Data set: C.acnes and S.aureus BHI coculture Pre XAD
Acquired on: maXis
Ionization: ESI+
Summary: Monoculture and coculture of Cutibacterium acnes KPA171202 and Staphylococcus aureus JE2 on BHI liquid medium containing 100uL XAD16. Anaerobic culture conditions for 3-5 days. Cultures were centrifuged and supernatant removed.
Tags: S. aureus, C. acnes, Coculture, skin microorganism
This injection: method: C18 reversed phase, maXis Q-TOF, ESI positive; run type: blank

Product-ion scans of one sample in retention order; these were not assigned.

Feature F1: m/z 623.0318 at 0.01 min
- 289.944=5
- 331.954=10
- 333.950=4
- 351.960=7
- 353.956=4
- 373.964=4
- 393.970=21
- 413.977=14
- 415.972=14
- 455.986=20
- 457.983=6
- 475.993=22
- 477.989=36
- 478.990=5
- 540.006=95
- 541.009=12
- 558.016=31
- 623.032=100

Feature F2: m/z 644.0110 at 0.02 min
- 133.979=4
- 274.026=4
- 538.012=6
- 540.003=5
- 540.043=4
- 582.022=7
- 602.022=30
- 603.031=6
- 622.026=8
- 637.975=4
- 644.009=100

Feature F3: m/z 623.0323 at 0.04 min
- 269.937=4
- 289.943=7
- 331.954=11
- 351.960=8
- 353.955=5
- 373.964=4
- 393.971=22
- 413.977=15
- 415.972=13
- 455.988=20
- 457.983=6
- 475.994=22
- 477.989=39
- 478.988=5
- 540.006=100
- 541.009=12
- 558.017=34
- 623.032=99

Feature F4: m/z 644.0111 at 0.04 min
- 123.015=7
- 136.056=4
- 332.829=5
- 349.062=4
- 518.001=6
- 541.997=5
- 602.026=29
- 602.964=4
- 603.022=4
- 617.967=4
- 637.980=5
- 639.945=4
- 644.012=100

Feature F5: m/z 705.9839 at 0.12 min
- 365.782=5
- 413.979=6
- 455.994=5
- 562.016=5
- 602.032=34
- 622.028=51
- 644.011=100
- 645.018=18
- 697.976=7
- 705.984=41

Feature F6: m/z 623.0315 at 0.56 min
- 289.943=7
- 291.940=5
- 331.953=11
- 351.960=8
- 353.956=4
- 373.964=5
- 393.970=22
- 413.977=14
- 415.972=14
- 455.987=18
- 457.984=6
- 475.993=23
- 477.989=38
- 540.006=100
- 541.008=11
- 558.017=32
- 559.018=4
- 623.031=96

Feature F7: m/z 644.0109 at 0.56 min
- 203.960=6
- 298.920=7
- 378.793=5
- 393.971=5
- 408.892=5
- 542.000=7
- 602.016=25
- 603.021=12
- 621.977=6
- 627.319=5
- 637.976=7
- 644.013=100

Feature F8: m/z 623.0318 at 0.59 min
- 269.938=4
- 289.943=7
- 331.954=10
- 351.960=7
- 353.955=5
- 393.971=19
- 395.968=4
- 413.976=12
- 415.974=13
- 455.987=17
- 457.983=5
- 475.994=20
- 477.989=34
- 478.989=4
- 540.005=92
- 541.010=11
- 558.016=29
- 623.031=100

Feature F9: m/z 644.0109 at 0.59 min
- 211.141=4
- 313.213=4
- 330.953=4
- 331.947=4
- 422.220=4
- 455.980=9
- 474.013=5
- 474.942=4
- 518.013=7
- 540.985=4
- 581.983=5
- 602.024=31
- 603.029=5
- 617.945=4
- 644.013=100

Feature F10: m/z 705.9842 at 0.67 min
- 286.840=6
- 330.901=7
- 456.986=6
- 478.956=6
- 580.972=7
- 582.020=8
- 602.021=59
- 603.015=14
- 622.034=38
- 644.012=100
- 645.012=19
- 685.974=11
- 705.985=50

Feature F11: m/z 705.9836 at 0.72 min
- 232.939=6
- 254.081=6
- 301.060=5
- 517.993=11
- 538.007=6
- 582.030=6
- 602.024=27
- 603.034=7
- 622.038=22
- 623.024=6
- 644.011=100
- 645.020=14
- 659.966=6
- 685.949=7
- 685.998=6
- 705.981=44

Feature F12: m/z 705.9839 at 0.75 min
- 227.105=6
- 251.123=6
- 331.945=6
- 394.970=6
- 518.008=10
- 540.021=10
- 562.008=6
- 582.018=16
- 591.965=6
- 602.027=34
- 603.039=6
- 622.030=56
- 644.007=100
- 645.009=17
- 657.979=8

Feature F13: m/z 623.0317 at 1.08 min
- 269.936=4
- 289.943=6
- 329.958=4
- 331.954=10
- 351.960=9
- 353.956=5
- 393.971=20
- 413.976=14
- 415.973=13
- 455.988=20
- 457.983=6
- 475.993=22
- 477.989=39
- 478.989=4
- 540.006=98
- 541.008=12
- 558.016=31
- 623.031=100

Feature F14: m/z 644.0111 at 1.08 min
- 230.082=5
- 307.963=6
- 379.340=5
- 389.883=4
- 521.768=5
- 539.001=4
- 582.018=12
- 583.036=5
- 602.021=27
- 637.969=6
- 644.011=100

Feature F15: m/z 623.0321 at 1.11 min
- 287.947=5
- 289.943=6
- 331.953=11
- 351.960=8
- 353.956=5
- 393.971=23
- 395.968=4
- 413.977=13
- 415.973=14
- 455.987=21
- 457.984=6
- 475.994=23
- 477.990=38
- 540.007=100
- 541.009=11
- 558.017=35
- 559.022=4
- 623.033=96

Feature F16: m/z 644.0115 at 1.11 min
- 270.809=5
- 315.160=5
- 327.122=5
- 431.758=5
- 518.003=11
- 540.003=8
- 582.000=10
- 602.016=41
- 603.013=7
- 644.005=100

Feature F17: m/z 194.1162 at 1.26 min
- 98.060=4
- 105.071=6
- 107.048=54
- 108.057=7
- 134.988=5
- 135.044=100
- 136.048=17
- 137.973=5
- 144.999=4
- 153.016=4
- 154.080=5
- 158.095=4
- 171.012=5
- 171.028=6
- 176.016=4
- 184.954=7
- 194.117=14

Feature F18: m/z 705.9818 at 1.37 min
- 102.974=9
- 134.010=5
- 221.953=5
- 322.995=6
- 488.908=6
- 494.837=6
- 540.008=8
- 582.009=7
- 602.021=29
- 622.019=38
- 644.008=100
- 645.039=8
- 677.982=8
- 685.972=9
- 705.992=41

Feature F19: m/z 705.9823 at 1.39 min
- 176.070=5
- 464.941=5
- 485.779=5
- 518.003=7
- 602.028=49
- 603.029=7
- 622.035=38
- 623.029=5
- 644.012=100
- 645.011=15
- 685.987=5
- 705.987=29

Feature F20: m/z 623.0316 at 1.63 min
- 287.949=4
- 289.943=5
- 331.953=11
- 351.960=7
- 373.963=4
- 393.970=21
- 395.966=4
- 413.977=15
- 415.971=13
- 455.988=21
- 457.982=6
- 475.993=23
- 477.989=40
- 478.990=5
- 540.006=100
- 541.009=11
- 558.016=34
- 623.031=97

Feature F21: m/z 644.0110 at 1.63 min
- 125.990=4
- 270.988=4
- 431.981=5
- 581.997=5
- 602.024=20
- 617.955=5
- 639.949=4
- 644.011=100

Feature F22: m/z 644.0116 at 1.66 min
- 188.015=6
- 579.985=5
- 602.027=25
- 603.023=5
- 604.045=5
- 617.975=6
- 644.011=100

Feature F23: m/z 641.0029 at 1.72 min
- 460.973=6
- 540.016=9
- 599.933=9
- 602.022=100
- 603.023=15

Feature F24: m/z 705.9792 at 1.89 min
- 174.056=7
- 331.948=5
- 427.789=6
- 553.986=5
- 602.015=32
- 603.028=17
- 622.028=26
- 623.045=9
- 644.012=100
- 645.011=10
- 646.033=5
- 657.991=7
- 705.988=27

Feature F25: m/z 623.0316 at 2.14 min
- 287.947=4
- 289.943=6
- 331.954=10
- 351.959=7
- 353.956=4
- 373.965=4
- 393.970=21
- 413.977=13
- 415.972=13
- 455.988=19
- 457.984=6
- 475.994=22
- 477.990=36
- 478.987=4
- 540.007=94
- 541.009=11
- 558.017=33
- 623.032=100

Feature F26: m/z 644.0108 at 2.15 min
- 147.959=5
- 207.016=4
- 279.979=4
- 340.001=4
- 455.986=7
- 517.996=6
- 538.025=4
- 582.008=9
- 602.030=29
- 603.034=10
- 644.011=100

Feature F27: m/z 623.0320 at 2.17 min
- 289.944=5
- 329.958=4
- 331.954=11
- 351.961=9
- 353.956=4
- 373.965=4
- 393.970=22
- 395.963=5
- 413.977=14
- 415.972=14
- 455.987=21
- 457.982=6
- 475.993=22
- 477.989=39
- 540.006=100
- 541.009=11
- 558.017=35
- 623.032=96

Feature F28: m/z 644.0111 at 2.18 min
- 295.778=5
- 357.957=5
- 533.807=6
- 562.006=8
- 602.023=46
- 644.011=100

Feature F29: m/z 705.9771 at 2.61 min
- 364.885=4
- 381.891=6
- 400.072=4
- 461.214=4
- 582.010=5
- 602.020=22
- 622.020=23
- 623.019=6
- 644.009=100
- 645.013=10
- 685.967=5
- 705.987=23

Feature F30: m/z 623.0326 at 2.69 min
- 269.937=4
- 289.943=5
- 291.940=4
- 329.958=4
- 331.954=10
- 351.961=8
- 353.956=4
- 393.971=20
- 413.978=13
- 415.974=12
- 455.988=17
- 457.986=7
- 475.994=21
- 477.990=38
- 540.007=92
- 541.009=11
- 558.017=32
- 623.033=100

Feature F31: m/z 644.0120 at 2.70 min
- 247.988=5
- 348.946=5
- 359.686=7
- 444.849=5
- 484.924=5
- 518.003=9
- 602.024=39
- 603.024=8
- 644.015=100

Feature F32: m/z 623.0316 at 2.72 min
- 269.935=4
- 289.944=6
- 331.954=12
- 333.948=4
- 351.961=9
- 373.965=5
- 393.970=20
- 413.977=14
- 415.972=14
- 455.987=21
- 457.982=6
- 475.993=23
- 477.990=36
- 478.986=4
- 540.006=99
- 541.008=12
- 558.016=31
- 623.031=100

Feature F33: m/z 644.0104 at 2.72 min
- 125.994=6
- 345.243=6
- 395.972=6
- 434.915=5
- 455.986=10
- 582.047=5
- 602.020=37
- 637.983=5
- 644.012=100

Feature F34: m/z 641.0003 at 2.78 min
- 376.976=10
- 582.012=10
- 602.024=100
- 603.008=16

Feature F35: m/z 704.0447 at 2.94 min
- 256.042=4
- 353.791=4
- 366.967=5
- 526.865=5
- 582.016=14
- 602.037=21
- 603.019=7
- 622.023=11
- 644.012=100
- 644.965=5
- 645.010=19
- 685.970=5

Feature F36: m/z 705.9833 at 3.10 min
- 179.062=4
- 233.128=4
- 323.153=5
- 455.985=6
- 540.002=5
- 582.033=4
- 602.037=13
- 603.014=4
- 622.028=23
- 644.013=100
- 645.007=10
- 685.973=6
- 705.980=23

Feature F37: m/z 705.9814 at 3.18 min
- 221.117=5
- 323.929=7
- 365.836=5
- 440.866=5
- 534.156=5
- 562.730=6
- 582.027=7
- 602.021=41
- 622.024=26
- 644.015=100
- 645.012=14
- 646.004=8
- 685.966=6
- 705.984=19

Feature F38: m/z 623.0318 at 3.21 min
- 289.944=7
- 291.940=5
- 331.954=11
- 351.961=9
- 353.956=5
- 373.966=4
- 393.970=21
- 413.977=15
- 415.972=14
- 455.988=20
- 457.983=7
- 475.993=23
- 477.989=38
- 478.988=5
- 540.006=100
- 541.009=10
- 558.017=34
- 623.032=94

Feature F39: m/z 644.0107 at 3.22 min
- 197.124=5
- 280.988=5
- 327.181=5
- 434.902=5
- 435.985=5
- 517.991=5
- 527.009=5
- 582.007=9
- 602.025=21
- 644.010=100

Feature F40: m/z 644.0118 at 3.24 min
- 145.023=5
- 216.058=4
- 323.005=4
- 350.951=4
- 362.037=4
- 518.004=7
- 539.009=4
- 582.016=11
- 602.027=18
- 604.029=4
- 644.009=100

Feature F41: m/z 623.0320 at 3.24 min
- 289.942=6
- 290.928=4
- 331.953=11
- 333.950=4
- 351.959=8
- 373.965=4
- 393.970=20
- 413.975=12
- 415.971=13
- 455.987=20
- 457.983=5
- 475.993=20
- 477.990=36
- 540.006=96
- 541.008=11
- 558.018=31
- 559.020=4
- 623.032=100

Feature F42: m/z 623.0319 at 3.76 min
- 269.939=4
- 289.943=6
- 291.939=5
- 331.954=12
- 351.960=8
- 353.957=5
- 393.971=20
- 413.976=15
- 415.972=14
- 455.987=19
- 457.984=7
- 475.993=22
- 477.990=38
- 478.989=5
- 540.006=98
- 541.009=12
- 558.017=33
- 623.032=100

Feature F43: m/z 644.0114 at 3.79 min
- 204.078=5
- 229.981=6
- 351.975=6
- 370.987=5
- 518.004=11
- 602.022=29
- 604.033=6
- 619.996=5
- 639.966=7
- 644.012=100

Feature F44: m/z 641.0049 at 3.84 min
- 318.869=10
- 366.030=9
- 430.975=8
- 537.873=8
- 602.022=100
- 603.019=29

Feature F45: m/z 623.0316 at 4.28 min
- 289.944=6
- 291.938=4
- 331.954=10
- 351.960=9
- 353.956=5
- 393.971=20
- 395.969=4
- 413.977=15
- 415.973=14
- 455.987=19
- 457.984=6
- 475.994=21
- 477.990=36
- 540.006=98
- 541.009=13
- 558.017=31
- 559.019=4
- 623.032=100

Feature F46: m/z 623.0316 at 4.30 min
- 287.947=4
- 289.943=6
- 331.953=11
- 351.961=8
- 353.953=4
- 373.965=4
- 393.971=22
- 395.967=4
- 413.976=14
- 415.973=13
- 455.987=18
- 457.984=5
- 475.993=21
- 477.989=36
- 540.006=100
- 541.009=11
- 558.017=31
- 623.031=100

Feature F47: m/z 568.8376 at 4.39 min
- 129.105=6
- 145.097=6
- 202.134=6
- 213.083=15
- 226.119=22
- 230.114=100
- 231.113=9
- 321.064=6
- 321.903=5
- 343.196=7
- 372.204=8
- 397.204=7
- 422.255=6
- 429.232=6
- 440.248=6
- 468.246=16
- 494.280=5
- 507.302=5

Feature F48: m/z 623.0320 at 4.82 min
- 269.936=4
- 287.950=4
- 289.943=6
- 329.958=4
- 331.954=11
- 351.960=8
- 353.954=5
- 393.970=22
- 413.977=13
- 415.972=14
- 455.986=20
- 457.983=6
- 475.994=20
- 477.990=38
- 540.006=100
- 541.009=12
- 558.015=33
- 623.031=100

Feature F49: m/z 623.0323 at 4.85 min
- 269.936=5
- 289.944=6
- 290.929=5
- 331.954=12
- 351.960=9
- 353.958=4
- 393.971=23
- 395.969=5
- 413.977=16
- 415.973=13
- 455.988=18
- 457.984=6
- 475.994=22
- 477.990=38
- 540.007=100
- 541.009=12
- 558.017=31
- 623.032=96

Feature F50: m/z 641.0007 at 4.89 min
- 110.009=16
- 129.105=18
- 183.151=15
- 188.176=16
- 189.116=15
- 230.086=16
- 293.096=16
- 317.993=18
- 342.087=20
- 362.207=15
- 602.019=100
- 602.713=16
- 603.031=22
- 634.224=15
- 637.283=18

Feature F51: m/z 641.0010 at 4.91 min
- 261.153=17
- 263.016=15
- 333.884=16
- 401.009=16
- 452.063=20
- 602.026=100

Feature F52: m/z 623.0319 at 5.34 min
- 289.943=7
- 331.954=12
- 351.961=8
- 352.944=4
- 373.963=4
- 393.970=21
- 413.976=13
- 415.972=13
- 455.986=20
- 457.983=7
- 475.993=21
- 477.988=41
- 478.988=5
- 540.005=95
- 541.007=11
- 558.015=34
- 559.018=4
- 623.030=100

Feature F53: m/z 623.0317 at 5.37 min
- 269.937=4
- 287.947=4
- 289.944=6
- 291.938=4
- 331.953=12
- 351.960=9
- 393.970=19
- 413.976=15
- 415.973=13
- 455.986=19
- 457.984=5
- 475.994=21
- 477.988=39
- 478.987=4
- 540.006=97
- 541.009=11
- 558.016=33
- 623.031=100

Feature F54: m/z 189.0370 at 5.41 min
- 102.954=6
- 120.080=6
- 133.015=11
- 136.059=5
- 136.952=7
- 148.097=5
- 149.040=11
- 151.024=18
- 167.051=6
- 169.036=100
- 170.030=14
- 171.085=7

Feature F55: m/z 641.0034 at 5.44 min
- 186.118=40
- 226.088=37
- 344.170=43
- 373.166=39
- 426.985=33
- 453.006=34
- 553.264=33
- 582.031=64
- 602.026=100

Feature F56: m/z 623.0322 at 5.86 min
- 125.992=4
- 289.944=6
- 290.928=4
- 331.955=10
- 351.960=7
- 353.956=4
- 393.970=19
- 413.977=12
- 415.973=16
- 455.988=18
- 457.981=6
- 475.994=21
- 477.990=39
- 540.006=98
- 541.009=11
- 558.017=29
- 559.019=4
- 623.032=100

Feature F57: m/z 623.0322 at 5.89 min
- 287.947=5
- 289.943=6
- 290.927=5
- 331.955=11
- 351.959=8
- 353.958=5
- 393.970=22
- 413.977=15
- 415.974=12
- 455.987=20
- 457.984=7
- 475.994=22
- 477.990=37
- 478.988=5
- 540.006=100
- 541.009=12
- 558.018=32
- 623.033=94

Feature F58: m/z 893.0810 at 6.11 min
- 167.037=7
- 186.078=17
- 204.086=31
- 213.086=7
- 215.057=8
- 216.063=7
- 230.112=74
- 231.116=13
- 274.091=100
- 275.096=15
- 292.102=50
- 495.183=9
- 594.317=9
- 595.333=8
- 609.337=8
- 728.401=7
- 772.411=8
- 838.444=8

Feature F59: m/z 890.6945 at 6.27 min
- 144.068=7
- 186.076=15
- 197.047=11
- 204.087=23
- 216.062=8
- 230.112=68
- 256.075=10
- 274.092=100
- 292.102=16
- 344.176=9
- 365.223=9
- 366.141=10
- 495.177=16
- 594.322=9
- 653.355=7
- 728.385=9
- 728.420=10
- 729.408=10

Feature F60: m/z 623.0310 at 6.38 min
- 287.950=5
- 289.943=7
- 331.954=11
- 351.961=10
- 353.958=5
- 373.964=5
- 393.971=21
- 413.977=15
- 415.973=14
- 455.987=20
- 457.985=6
- 475.994=21
- 477.989=37
- 478.988=4
- 540.007=100
- 541.008=12
- 558.017=32
- 623.032=95

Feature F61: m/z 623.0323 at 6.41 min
- 289.941=7
- 290.926=5
- 331.954=12
- 351.959=11
- 353.957=5
- 373.964=5
- 393.969=20
- 413.976=15
- 415.972=14
- 455.986=19
- 457.984=6
- 475.993=25
- 477.989=38
- 478.982=5
- 540.007=100
- 541.010=11
- 558.017=31
- 623.032=91

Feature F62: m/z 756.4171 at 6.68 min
- 176.038=100
- 200.104=37
- 201.124=60
- 219.081=27
- 229.121=39
- 244.091=21
- 247.073=54
- 248.077=22
- 264.102=32
- 315.130=32
- 357.179=24
- 375.134=34
- 426.160=22
- 472.146=38
- 490.162=59
- 575.253=19
- 603.245=37
- 644.008=20

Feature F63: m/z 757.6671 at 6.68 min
- 129.104=23
- 176.039=79
- 200.101=24
- 201.123=52
- 219.082=26
- 229.121=35
- 244.090=34
- 247.075=65
- 264.101=59
- 284.158=37
- 286.140=17
- 315.130=18
- 357.119=19
- 375.135=46
- 472.151=32
- 490.156=100
- 491.170=18
- 603.244=27

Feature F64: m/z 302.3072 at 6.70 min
- 102.093=6
- 106.040=5
- 106.086=11
- 133.101=6
- 267.180=5
- 284.300=17
- 302.304=100

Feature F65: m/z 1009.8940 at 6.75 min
- 176.037=21
- 200.105=11
- 247.077=34
- 264.102=18
- 265.106=9
- 274.092=11
- 357.122=13
- 375.133=17
- 426.161=8
- 473.135=13
- 490.161=100
- 491.158=19
- 575.253=19
- 603.243=46
- 604.248=14
- 716.322=16
- 1007.878=22
- 1008.217=29

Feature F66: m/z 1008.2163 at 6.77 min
- 176.036=21
- 200.101=13
- 219.084=9
- 245.112=17
- 246.093=16
- 247.076=32
- 264.102=24
- 274.096=17
- 375.131=17
- 472.150=13
- 490.162=100
- 491.159=30
- 492.161=12
- 575.261=20
- 603.243=53
- 604.237=18
- 716.328=13
- 1008.215=35

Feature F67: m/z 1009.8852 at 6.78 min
- 200.103=11
- 245.116=11
- 247.078=23
- 264.104=12
- 357.127=16
- 375.136=26
- 472.150=19
- 473.142=14
- 474.138=10
- 490.160=100
- 491.164=23
- 575.249=19
- 603.245=52
- 604.249=18
- 716.330=24
- 718.319=11
- 1007.873=19
- 1008.221=28

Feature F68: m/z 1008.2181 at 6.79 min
- 176.039=18
- 245.113=9
- 247.069=19
- 264.102=27
- 274.094=9
- 357.118=10
- 358.123=10
- 375.134=31
- 376.142=11
- 472.146=18
- 490.161=100
- 491.161=24
- 575.254=14
- 576.260=10
- 603.244=55
- 604.253=15
- 716.323=19
- 1008.206=24

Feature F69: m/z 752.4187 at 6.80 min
- 176.038=100
- 189.086=18
- 199.180=23
- 200.104=20
- 201.124=41
- 219.080=33
- 229.118=59
- 244.093=18
- 247.074=92
- 264.101=48
- 284.160=29
- 286.139=25
- 315.130=20
- 375.130=43
- 472.148=25
- 473.132=24
- 490.161=84
- 603.242=43

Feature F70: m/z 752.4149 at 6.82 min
- 129.102=18
- 176.038=100
- 200.105=26
- 201.125=58
- 219.080=27
- 229.118=33
- 244.091=25
- 247.074=71
- 264.101=50
- 284.160=27
- 286.139=30
- 357.123=26
- 375.134=41
- 426.164=18
- 472.149=28
- 490.158=80
- 491.163=18
- 603.248=23

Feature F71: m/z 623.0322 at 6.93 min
- 287.946=4
- 289.944=7
- 331.953=13
- 351.960=10
- 353.954=5
- 373.962=6
- 393.971=22
- 395.967=5
- 413.977=14
- 415.973=14
- 455.988=19
- 457.983=7
- 475.994=22
- 477.989=38
- 540.006=100
- 541.009=12
- 558.016=33
- 623.032=99

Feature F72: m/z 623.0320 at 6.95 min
- 289.943=8
- 329.958=4
- 331.954=10
- 351.959=8
- 353.956=5
- 393.971=21
- 395.965=5
- 413.979=16
- 415.973=14
- 455.986=20
- 457.985=5
- 475.993=25
- 477.987=39
- 478.988=5
- 540.006=100
- 541.009=10
- 558.016=35
- 623.032=100

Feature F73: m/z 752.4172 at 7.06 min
- 176.038=42
- 199.180=28
- 200.101=25
- 201.124=82
- 229.117=46
- 231.080=100
- 244.092=74
- 247.073=32
- 248.105=40
- 286.141=30
- 315.128=29
- 341.125=28
- 342.202=30
- 359.136=37
- 456.153=35
- 457.142=28
- 474.162=78
- 490.160=32

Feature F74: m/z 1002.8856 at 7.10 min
- 101.070=9
- 231.079=37
- 244.094=20
- 248.100=9
- 298.107=14
- 315.126=9
- 341.129=10
- 359.140=15
- 456.151=14
- 457.134=13
- 474.165=100
- 475.167=29
- 476.172=15
- 587.255=51
- 588.256=23
- 589.251=10
- 700.334=13
- 1002.882=30
